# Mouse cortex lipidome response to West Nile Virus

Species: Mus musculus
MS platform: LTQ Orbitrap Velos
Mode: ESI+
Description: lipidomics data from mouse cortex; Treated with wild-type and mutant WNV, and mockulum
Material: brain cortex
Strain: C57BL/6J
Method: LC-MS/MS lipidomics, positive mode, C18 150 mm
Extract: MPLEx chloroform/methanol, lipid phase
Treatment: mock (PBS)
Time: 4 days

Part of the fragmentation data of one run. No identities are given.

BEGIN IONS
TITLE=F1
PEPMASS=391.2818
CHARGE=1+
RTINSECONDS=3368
113.125 130
135.099 95
139.957 44
149.092 477
213.202 149
260.778 93
279.271 361
293.271 999
373.206 221
END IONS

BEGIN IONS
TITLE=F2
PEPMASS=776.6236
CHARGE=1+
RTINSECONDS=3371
183.993 999
185.016 285
185.930 74
364.279 121
392.311 51
413.281 133
416.400 84
758.802 111
END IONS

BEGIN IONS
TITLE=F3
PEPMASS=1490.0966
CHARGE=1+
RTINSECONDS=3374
603.599 641
604.591 999
605.560 411
744.625 493
745.626 668
746.608 337
END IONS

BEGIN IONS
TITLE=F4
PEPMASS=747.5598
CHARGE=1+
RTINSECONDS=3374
183.966 999
542.475 43
578.488 69
604.746 60
605.511 41
606.697 65
623.534 50
649.603 219
703.589 44
732.152 71
END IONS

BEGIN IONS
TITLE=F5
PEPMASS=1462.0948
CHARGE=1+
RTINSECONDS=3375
577.662 672
603.605 999
718.392 457
719.129 63
744.604 803
758.712 84
837.679 124
1151.908 49
1420.092 50
1425.351 67
END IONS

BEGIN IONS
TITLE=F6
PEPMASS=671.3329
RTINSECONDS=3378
277.333 60
295.231 511
296.300 231
297.367 291
340.107 71
342.049 156
651.774 50
653.058 65
654.270 999
END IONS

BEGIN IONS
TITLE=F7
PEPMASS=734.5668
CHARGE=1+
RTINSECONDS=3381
184.091 999
185.143 147
END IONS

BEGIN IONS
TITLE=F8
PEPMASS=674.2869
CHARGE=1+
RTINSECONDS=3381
250.040 51
290.946 51
298.790 52
326.845 49
330.984 51
603.503 90
604.508 72
645.329 52
649.881 56
674.288 999
END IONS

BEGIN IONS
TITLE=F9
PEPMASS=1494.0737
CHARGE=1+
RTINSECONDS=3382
718.646 239
719.638 333
720.671 999
734.683 240
760.566 78
774.615 838
775.701 377
788.665 197
903.918 72
957.745 85
END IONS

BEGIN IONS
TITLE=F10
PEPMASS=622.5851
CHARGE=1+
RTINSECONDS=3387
433.080 225
510.399 93
565.260 321
566.496 401
622.583 999
END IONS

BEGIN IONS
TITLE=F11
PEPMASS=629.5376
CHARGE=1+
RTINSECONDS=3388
269.215 56
270.233 59
341.318 522
342.297 999
343.316 598
END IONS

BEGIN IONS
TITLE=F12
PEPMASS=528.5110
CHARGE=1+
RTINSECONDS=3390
262.219 999
END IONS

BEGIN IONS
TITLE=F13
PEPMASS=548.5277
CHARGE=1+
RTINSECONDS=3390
250.252 86
251.256 119
262.253 657
263.256 999
264.259 416
280.263 158
281.266 237
282.270 91
530.519 49
548.531 47
END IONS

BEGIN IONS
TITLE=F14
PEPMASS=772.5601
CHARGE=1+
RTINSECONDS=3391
628.605 47
629.627 431
630.715 173
631.612 999
674.676 104
713.836 45
729.652 97
END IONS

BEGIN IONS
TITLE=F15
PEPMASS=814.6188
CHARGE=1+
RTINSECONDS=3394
184.069 999
185.011 288
186.028 57
673.631 117
771.547 110
END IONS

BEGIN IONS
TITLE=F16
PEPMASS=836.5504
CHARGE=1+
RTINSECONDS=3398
184.093 999
476.507 82
651.627 144
777.674 304
END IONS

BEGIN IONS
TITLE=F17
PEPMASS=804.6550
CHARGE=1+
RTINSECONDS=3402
184.008 61
392.284 60
464.376 53
606.666 162
624.709 999
626.704 315
642.636 134
682.539 44
END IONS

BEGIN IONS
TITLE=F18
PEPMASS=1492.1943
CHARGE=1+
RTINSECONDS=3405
746.655 999
747.596 331
760.669 166
761.695 55
929.746 93
END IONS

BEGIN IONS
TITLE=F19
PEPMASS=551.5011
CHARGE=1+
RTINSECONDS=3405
239.177 175
422.405 999
END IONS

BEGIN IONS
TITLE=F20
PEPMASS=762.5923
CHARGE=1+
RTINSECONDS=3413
184.073 999
185.069 83
END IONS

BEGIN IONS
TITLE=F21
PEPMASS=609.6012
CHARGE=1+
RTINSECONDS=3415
281.088 172
355.278 287
357.103 167
414.983 165
423.502 495
519.844 338
537.585 994
551.687 999
553.428 184
591.558 766
END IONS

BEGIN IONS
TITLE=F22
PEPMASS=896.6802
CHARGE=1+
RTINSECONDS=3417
270.073 176
612.384 253
656.391 306
711.444 999
729.675 203
798.713 366
809.579 629
836.603 279
837.486 174
878.818 299
END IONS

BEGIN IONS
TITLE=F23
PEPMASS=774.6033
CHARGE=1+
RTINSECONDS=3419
184.067 302
386.318 110
633.490 124
651.670 77
731.601 999
END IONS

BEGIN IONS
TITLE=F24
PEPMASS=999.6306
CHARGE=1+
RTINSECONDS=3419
220.088 109
232.088 93
330.065 681
341.304 57
373.107 999
627.534 65
END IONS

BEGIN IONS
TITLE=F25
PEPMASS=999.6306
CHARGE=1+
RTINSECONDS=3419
232.029 57
330.029 374
373.097 999
627.580 40
956.609 254
END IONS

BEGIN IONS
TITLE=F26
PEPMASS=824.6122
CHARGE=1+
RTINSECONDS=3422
183.991 999
END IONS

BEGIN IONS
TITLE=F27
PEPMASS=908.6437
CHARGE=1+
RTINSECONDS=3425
274.035 287
302.215 325
355.780 165
653.664 312
654.665 474
655.721 415
693.730 167
852.453 410
872.836 216
890.769 999
END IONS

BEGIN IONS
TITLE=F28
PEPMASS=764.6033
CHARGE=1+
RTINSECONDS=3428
125.000 81
184.073 999
185.077 239
186.078 103
END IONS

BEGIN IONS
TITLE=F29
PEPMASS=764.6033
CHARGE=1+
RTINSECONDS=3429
184.031 999
185.008 334
186.028 109
END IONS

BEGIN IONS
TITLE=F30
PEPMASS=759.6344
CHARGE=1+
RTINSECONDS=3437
292.259 46
294.252 999
295.259 812
296.327 132
297.328 53
605.585 45
716.500 46
END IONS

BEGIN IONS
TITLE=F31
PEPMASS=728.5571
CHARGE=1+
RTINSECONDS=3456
339.282 218
390.295 999
710.693 134
END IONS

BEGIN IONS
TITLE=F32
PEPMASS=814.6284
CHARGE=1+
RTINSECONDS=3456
183.982 999
367.120 41
550.462 61
631.822 59
673.631 163
692.589 59
755.709 170
771.568 108
796.895 125
END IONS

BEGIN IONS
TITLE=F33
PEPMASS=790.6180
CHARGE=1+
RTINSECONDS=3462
184.008 999
185.022 255
186.037 123
END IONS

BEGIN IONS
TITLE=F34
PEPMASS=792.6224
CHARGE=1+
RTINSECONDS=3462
184.073 999
185.077 406
186.077 417
187.081 95
END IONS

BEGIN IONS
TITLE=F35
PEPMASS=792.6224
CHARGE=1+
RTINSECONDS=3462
183.980 963
185.063 604
185.972 543
187.038 228
607.693 92
651.508 999
749.705 269
END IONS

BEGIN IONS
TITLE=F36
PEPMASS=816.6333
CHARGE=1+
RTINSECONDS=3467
184.085 999
185.092 212
186.096 64
675.555 165
773.713 545
END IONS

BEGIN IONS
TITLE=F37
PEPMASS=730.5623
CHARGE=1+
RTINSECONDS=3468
95.085 66
97.101 44
292.299 64
293.302 70
339.289 612
340.292 999
341.295 612
390.276 87
391.279 143
392.281 73
END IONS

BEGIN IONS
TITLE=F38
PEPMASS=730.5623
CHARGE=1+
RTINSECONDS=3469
339.297 123
340.305 179
341.296 118
390.330 577
391.307 999
392.304 612
589.607 150
712.628 265
END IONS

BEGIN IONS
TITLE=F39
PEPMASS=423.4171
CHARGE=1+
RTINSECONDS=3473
111.136 253
139.064 231
162.874 260
181.182 204
199.040 279
233.099 197
257.289 581
265.290 401
349.301 175
351.372 999
END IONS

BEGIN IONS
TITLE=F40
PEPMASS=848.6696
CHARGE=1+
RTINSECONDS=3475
608.808 999
634.550 777
790.662 685
831.552 301
END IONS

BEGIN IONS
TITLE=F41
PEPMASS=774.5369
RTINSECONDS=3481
414.339 126
481.329 53
633.611 182
651.700 52
731.537 999
END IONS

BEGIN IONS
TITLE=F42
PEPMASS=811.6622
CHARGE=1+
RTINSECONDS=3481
184.103 463
463.371 56
607.556 193
627.583 119
629.692 112
714.686 102
752.507 110
753.605 999
771.376 132
794.614 88
END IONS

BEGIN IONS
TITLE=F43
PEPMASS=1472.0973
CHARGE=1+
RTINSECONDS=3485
361.209 160
392.453 184
484.361 128
579.639 720
611.584 108
720.695 742
752.710 999
809.368 92
821.705 101
970.940 266
END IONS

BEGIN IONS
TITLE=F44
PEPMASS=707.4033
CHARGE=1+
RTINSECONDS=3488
183.951 264
351.280 368
371.107 550
395.370 388
441.256 572
545.558 357
587.778 999
609.517 255
689.606 240
690.390 665
END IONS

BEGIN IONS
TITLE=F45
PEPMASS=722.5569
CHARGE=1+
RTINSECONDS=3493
184.015 45
579.567 112
580.709 152
581.649 999
691.144 48
704.711 58
705.548 53
END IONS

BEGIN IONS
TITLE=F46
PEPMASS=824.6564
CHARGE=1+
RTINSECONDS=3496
124.999 60
184.073 999
185.077 166
186.077 43
252.268 58
264.268 342
END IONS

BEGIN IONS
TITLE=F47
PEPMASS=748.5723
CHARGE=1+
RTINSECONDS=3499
184.099 519
364.285 112
579.484 129
605.891 161
606.705 187
607.698 999
651.598 90
688.239 71
730.187 71
730.863 90
END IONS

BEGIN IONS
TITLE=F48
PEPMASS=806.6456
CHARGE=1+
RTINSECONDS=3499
95.086 55
109.101 40
184.073 453
250.253 110
252.268 165
262.253 578
264.268 999
280.263 52
282.279 95
END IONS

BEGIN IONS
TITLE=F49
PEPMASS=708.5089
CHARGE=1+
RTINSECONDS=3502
495.265 235
496.268 512
551.328 304
552.331 999
607.390 140
608.393 807
664.456 224
END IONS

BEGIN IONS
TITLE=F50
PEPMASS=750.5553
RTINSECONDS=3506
390.334 222
606.630 46
607.627 430
608.575 614
609.631 952
627.527 132
663.394 163
707.539 999
708.340 44
732.579 70
END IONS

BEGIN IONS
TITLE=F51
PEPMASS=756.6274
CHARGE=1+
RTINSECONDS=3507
365.283 68
390.297 79
391.291 117
392.371 64
576.668 86
613.626 65
614.600 159
615.632 999
697.514 119
738.686 409
END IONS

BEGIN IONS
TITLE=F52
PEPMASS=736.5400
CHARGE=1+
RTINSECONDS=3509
184.156 999
185.121 329
271.312 126
292.326 112
389.166 110
402.234 95
468.326 101
474.712 82
582.578 118
637.483 80
END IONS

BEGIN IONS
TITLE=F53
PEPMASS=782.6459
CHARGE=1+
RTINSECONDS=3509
146.981 56
184.073 999
262.252 106
263.256 101
END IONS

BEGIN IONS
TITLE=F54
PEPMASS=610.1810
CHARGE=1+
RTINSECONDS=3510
149.045 180
221.084 279
239.095 135
281.051 149
285.009 304
299.061 206
355.069 999
400.984 104
415.036 90
418.995 74
END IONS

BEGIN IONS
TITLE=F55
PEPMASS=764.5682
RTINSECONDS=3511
184.013 174
185.012 53
264.238 486
584.608 999
586.731 110
602.628 379
623.589 50
END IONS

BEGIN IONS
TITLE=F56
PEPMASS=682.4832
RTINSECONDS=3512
153.051 507
219.246 840
259.245 549
311.374 520
368.313 441
370.367 752
389.336 496
397.422 999
436.531 832
664.511 487
END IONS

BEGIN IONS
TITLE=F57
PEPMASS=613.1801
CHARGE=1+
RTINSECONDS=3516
149.045 362
221.084 383
222.084 262
285.009 351
286.009 357
287.006 431
355.069 434
356.070 816
357.067 956
358.067 999
END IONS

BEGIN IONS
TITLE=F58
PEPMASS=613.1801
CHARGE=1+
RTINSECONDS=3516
355.095 107
356.091 233
357.067 270
358.081 324
580.260 44
594.658 999
595.678 370
END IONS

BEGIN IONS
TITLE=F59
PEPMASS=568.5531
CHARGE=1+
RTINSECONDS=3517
247.091 41
301.202 48
496.724 41
512.488 93
525.356 59
533.653 41
542.811 56
550.637 999
551.430 61
END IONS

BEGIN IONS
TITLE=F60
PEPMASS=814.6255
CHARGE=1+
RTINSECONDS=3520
183.954 999
502.352 42
559.398 42
636.490 76
673.592 146
755.647 175
771.606 272
796.873 64
END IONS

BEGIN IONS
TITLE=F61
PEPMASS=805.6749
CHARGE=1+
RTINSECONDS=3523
184.039 999
392.439 92
393.334 118
787.785 109
END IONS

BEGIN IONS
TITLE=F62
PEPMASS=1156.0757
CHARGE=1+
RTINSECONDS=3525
505.514 189
528.253 203
529.391 360
588.639 771
589.520 999
590.523 729
771.747 155
941.082 144
1096.126 304
1138.212 225
END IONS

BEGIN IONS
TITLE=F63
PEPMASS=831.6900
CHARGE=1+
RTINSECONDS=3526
184.004 999
813.758 98
END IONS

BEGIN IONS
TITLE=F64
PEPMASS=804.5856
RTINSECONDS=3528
184.072 59
392.272 999
413.312 454
745.480 42
786.584 247
END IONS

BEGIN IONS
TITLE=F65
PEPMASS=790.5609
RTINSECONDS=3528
183.992 693
185.010 233
264.188 208
385.226 188
406.294 881
605.584 999
610.673 701
628.718 339
649.594 237
772.766 149
END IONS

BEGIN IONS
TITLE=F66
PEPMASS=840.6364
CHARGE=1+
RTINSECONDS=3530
183.995 999
502.485 104
556.407 70
587.686 50
655.624 210
753.746 59
781.499 42
796.962 58
822.867 122
END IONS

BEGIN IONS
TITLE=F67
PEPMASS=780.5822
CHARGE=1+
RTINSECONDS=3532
388.291 332
389.351 248
390.241 999
391.318 400
392.298 700
393.281 973
394.328 421
600.635 290
639.594 351
762.661 718
END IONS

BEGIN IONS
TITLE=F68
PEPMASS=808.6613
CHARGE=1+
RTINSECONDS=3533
184.073 999
185.077 155
186.077 85
END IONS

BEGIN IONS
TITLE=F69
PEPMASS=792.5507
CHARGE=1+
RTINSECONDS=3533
262.328 102
263.195 125
264.259 174
265.257 136
610.634 152
611.668 406
612.620 999
614.685 103
629.667 94
630.655 416
END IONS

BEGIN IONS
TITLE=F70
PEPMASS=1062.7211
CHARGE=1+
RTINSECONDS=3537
411.450 188
424.166 999
435.194 214
641.668 397
780.610 226
932.891 187
981.911 182
1026.743 213
1044.620 300
1045.278 184
END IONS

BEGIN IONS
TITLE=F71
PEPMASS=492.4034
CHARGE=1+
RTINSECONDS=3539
134.995 999
215.123 264
322.253 371
324.110 253
376.410 479
402.365 590
436.172 751
END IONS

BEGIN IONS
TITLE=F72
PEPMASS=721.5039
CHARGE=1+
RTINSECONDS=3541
184.073 999
185.076 67
580.536 404
END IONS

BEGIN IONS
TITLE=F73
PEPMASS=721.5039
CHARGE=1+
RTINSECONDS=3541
184.125 79
578.615 42
579.727 93
580.571 999
623.566 53
703.703 52
END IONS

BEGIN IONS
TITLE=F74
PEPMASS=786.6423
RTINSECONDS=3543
184.039 80
294.294 999
296.330 79
491.360 77
503.202 102
645.517 139
726.966 75
727.586 225
728.283 99
743.635 113
END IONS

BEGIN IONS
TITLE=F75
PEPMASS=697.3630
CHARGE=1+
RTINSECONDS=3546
305.347 75
311.258 999
312.278 88
323.373 621
340.053 123
679.556 109
680.426 419
END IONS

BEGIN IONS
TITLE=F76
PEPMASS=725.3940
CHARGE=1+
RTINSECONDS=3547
364.282 556
365.258 479
483.380 264
563.547 265
601.689 262
624.480 365
627.545 999
681.567 434
682.589 340
707.448 340
END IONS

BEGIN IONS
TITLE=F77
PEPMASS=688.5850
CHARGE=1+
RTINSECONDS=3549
231.107 179
265.310 413
349.408 999
350.424 315
384.245 199
405.437 673
478.251 196
615.429 369
628.591 213
670.677 391
END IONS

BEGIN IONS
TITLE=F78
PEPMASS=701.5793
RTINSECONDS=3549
324.295 356
325.321 417
339.975 197
341.925 295
343.083 208
389.234 158
613.679 252
641.747 251
683.275 387
684.240 999
END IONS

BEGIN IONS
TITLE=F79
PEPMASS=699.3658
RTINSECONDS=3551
305.270 160
323.318 979
324.343 449
325.315 388
340.032 178
341.048 145
342.123 263
680.721 108
681.702 224
682.455 999
END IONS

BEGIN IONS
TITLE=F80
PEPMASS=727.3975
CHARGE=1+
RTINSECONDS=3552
339.189 258
545.336 528
546.782 256
607.716 270
628.630 999
640.464 269
683.719 668
684.663 265
686.510 353
709.484 422
END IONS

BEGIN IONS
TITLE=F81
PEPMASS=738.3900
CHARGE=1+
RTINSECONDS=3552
120.966 119
146.981 94
164.008 93
184.073 999
185.077 372
186.078 349
264.269 160
294.314 340
295.319 330
695.501 145
END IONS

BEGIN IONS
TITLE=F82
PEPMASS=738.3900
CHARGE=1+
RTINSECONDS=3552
184.050 233
184.991 112
186.008 112
400.323 118
558.689 178
597.534 153
613.682 137
614.758 104
639.702 78
695.492 999
END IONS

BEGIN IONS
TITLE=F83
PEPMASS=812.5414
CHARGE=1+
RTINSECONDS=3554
208.059 175
605.708 206
627.716 129
632.674 183
671.531 110
714.652 294
725.730 187
753.539 999
769.623 187
803.237 134
END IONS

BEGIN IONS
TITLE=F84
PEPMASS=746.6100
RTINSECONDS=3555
184.051 999
463.732 157
478.489 151
605.597 736
622.593 211
649.934 97
661.842 238
663.851 224
686.348 191
END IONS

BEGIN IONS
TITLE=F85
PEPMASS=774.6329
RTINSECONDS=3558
184.013 999
491.418 106
506.344 89
562.097 111
576.456 83
633.671 310
651.845 106
715.653 166
731.627 516
738.820 101
END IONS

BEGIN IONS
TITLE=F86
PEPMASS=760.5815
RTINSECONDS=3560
183.974 999
END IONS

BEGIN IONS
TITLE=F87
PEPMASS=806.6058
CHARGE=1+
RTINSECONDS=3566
497.339 999
551.434 409
627.687 68
END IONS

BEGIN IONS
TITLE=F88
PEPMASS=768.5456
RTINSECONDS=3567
576.692 77
588.569 999
590.654 179
606.570 561
627.611 109
709.611 218
725.608 65
END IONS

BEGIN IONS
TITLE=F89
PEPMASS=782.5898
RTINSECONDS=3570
365.257 130
497.332 658
498.297 999
525.356 202
526.381 323
599.538 129
602.716 203
620.644 207
641.665 759
723.521 857
END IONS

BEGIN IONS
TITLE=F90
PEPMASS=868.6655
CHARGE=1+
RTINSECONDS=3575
183.992 999
185.036 279
186.072 124
207.910 46
661.690 91
683.680 83
685.531 45
770.664 136
781.698 74
809.598 59
END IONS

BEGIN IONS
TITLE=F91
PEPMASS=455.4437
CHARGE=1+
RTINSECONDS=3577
383.423 141
437.446 999
END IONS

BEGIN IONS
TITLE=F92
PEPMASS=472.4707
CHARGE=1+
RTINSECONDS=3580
173.072 530
360.282 266
408.980 386
416.409 595
453.844 753
455.431 999
456.247 485
END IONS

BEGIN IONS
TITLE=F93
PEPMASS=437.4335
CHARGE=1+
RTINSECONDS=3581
364.367 145
383.303 258
384.372 999
END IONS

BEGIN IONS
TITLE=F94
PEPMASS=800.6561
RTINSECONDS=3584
184.049 697
548.556 999
638.587 466
656.776 227
659.597 173
677.697 251
724.786 190
757.718 302
764.597 489
782.810 309
END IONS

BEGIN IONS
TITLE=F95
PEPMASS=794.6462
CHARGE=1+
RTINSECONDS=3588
602.678 61
614.632 999
616.667 104
632.616 479
END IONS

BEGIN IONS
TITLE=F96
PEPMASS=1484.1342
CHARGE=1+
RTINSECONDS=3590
389.259 82
392.251 315
563.531 76
639.550 94
704.558 146
762.607 49
780.587 999
954.867 102
1031.002 129
END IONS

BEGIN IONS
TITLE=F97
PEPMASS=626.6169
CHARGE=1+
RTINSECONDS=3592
186.235 76
296.330 128
339.305 193
340.165 116
342.217 152
381.428 92
550.690 73
563.681 243
581.447 273
608.629 999
END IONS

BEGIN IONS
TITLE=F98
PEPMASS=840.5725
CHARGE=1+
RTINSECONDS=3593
184.080 999
318.266 64
332.166 83
578.597 76
655.720 99
697.257 124
753.784 158
795.887 235
822.164 421
822.809 116
END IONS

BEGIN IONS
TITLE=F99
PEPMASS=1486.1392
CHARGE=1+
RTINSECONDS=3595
389.353 181
392.211 421
393.333 249
705.697 234
706.725 156
780.615 603
781.656 999
782.611 775
956.976 163
1033.026 201
END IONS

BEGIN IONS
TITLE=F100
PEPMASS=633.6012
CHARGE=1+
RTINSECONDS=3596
262.907 100
267.224 113
293.289 490
321.351 152
339.141 106
349.282 191
370.142 110
540.627 107
559.669 227
615.620 999
END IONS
